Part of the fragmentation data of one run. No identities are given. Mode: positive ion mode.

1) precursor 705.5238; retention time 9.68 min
115.073, 12
115.110, 70
117.090, 93
173.151, 100
174.154, 14
175.131, 82
231.192, 26
233.171, 51
291.215, 28
349.253, 18

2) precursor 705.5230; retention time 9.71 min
101.095, 12
115.110, 82
117.090, 93
173.153, 100
174.155, 12
175.132, 65
231.194, 20
233.175, 55
291.217, 21
407.298, 14

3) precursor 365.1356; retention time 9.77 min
115.040, 14
121.098, 15
141.052, 15
205.124, 14
221.156, 13
225.108, 16
243.100, 13
251.158, 16
363.219, 23
365.130, 100

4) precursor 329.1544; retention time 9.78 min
137.093, 33
141.088, 30
159.119, 15
181.083, 13
209.110, 22
270.122, 12
313.153, 18
327.135, 12
327.237, 18
329.154, 100

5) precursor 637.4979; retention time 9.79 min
175.133, 6
177.055, 7
233.155, 6
257.101, 6
292.229, 8
335.194, 6
337.235, 6
371.221, 5
635.508, 13
637.499, 100

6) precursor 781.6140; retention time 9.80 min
117.092, 5
148.088, 3
175.127, 3
281.244, 3
282.250, 3
372.104, 3
693.985, 7
778.630, 4
779.654, 6
781.612, 100

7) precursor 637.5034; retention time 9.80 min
145.098, 7
155.184, 6
295.166, 6
333.170, 6
499.485, 6
575.462, 6
601.591, 6
635.374, 9
635.515, 12
637.501, 100

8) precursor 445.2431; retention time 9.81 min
93.068, 9
132.101, 8
151.118, 8
169.089, 10
226.043, 9
399.180, 12
399.235, 14
443.279, 10
443.317, 14
445.239, 100

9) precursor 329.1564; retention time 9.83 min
98.979, 11
175.160, 3
197.102, 14
270.139, 10
287.064, 9
295.161, 12
329.157, 100

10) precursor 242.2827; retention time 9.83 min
125.090, 23
160.962, 81
183.142, 59
187.078, 100

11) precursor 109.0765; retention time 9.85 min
109.075, 100
109.232, 5

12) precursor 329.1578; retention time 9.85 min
124.008, 11
163.115, 9
167.066, 8
181.049, 11
192.106, 14
217.891, 15
251.234, 14
255.114, 9
311.223, 9
329.153, 100

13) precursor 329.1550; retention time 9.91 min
203.061, 14
230.130, 16
236.901, 12
249.112, 17
257.134, 39
267.081, 16
286.989, 16
287.141, 13
327.196, 20
329.157, 100

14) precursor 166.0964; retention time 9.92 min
123.079, 66
124.090, 100
125.063, 83
138.104, 71
148.108, 25
148.160, 16
149.080, 61

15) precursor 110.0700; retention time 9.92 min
100.948, 12
110.071, 100

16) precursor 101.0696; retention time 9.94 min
90.527, 8
98.001, 1
101.070, 100

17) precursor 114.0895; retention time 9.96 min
89.948, 23
90.944, 100
91.947, 22
93.956, 49
103.956, 17
104.952, 18
108.958, 29
114.089, 44

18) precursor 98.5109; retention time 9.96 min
87.002, 51
87.966, 8
88.005, 52
88.035, 11
90.943, 38
97.009, 100

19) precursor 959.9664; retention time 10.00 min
123.111, 3
190.971, 3
317.046, 4
423.212, 4
427.129, 3
641.176, 3
731.404, 4
826.688, 3
838.284, 3
959.969, 100

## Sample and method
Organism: Homo sapiens
Instrument: maXis
Preparation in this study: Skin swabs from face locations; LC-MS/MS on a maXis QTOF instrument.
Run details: time: day 1, 0 hours after first use; material: facial skin swab; treatment: Colgate facial cleanser
Study: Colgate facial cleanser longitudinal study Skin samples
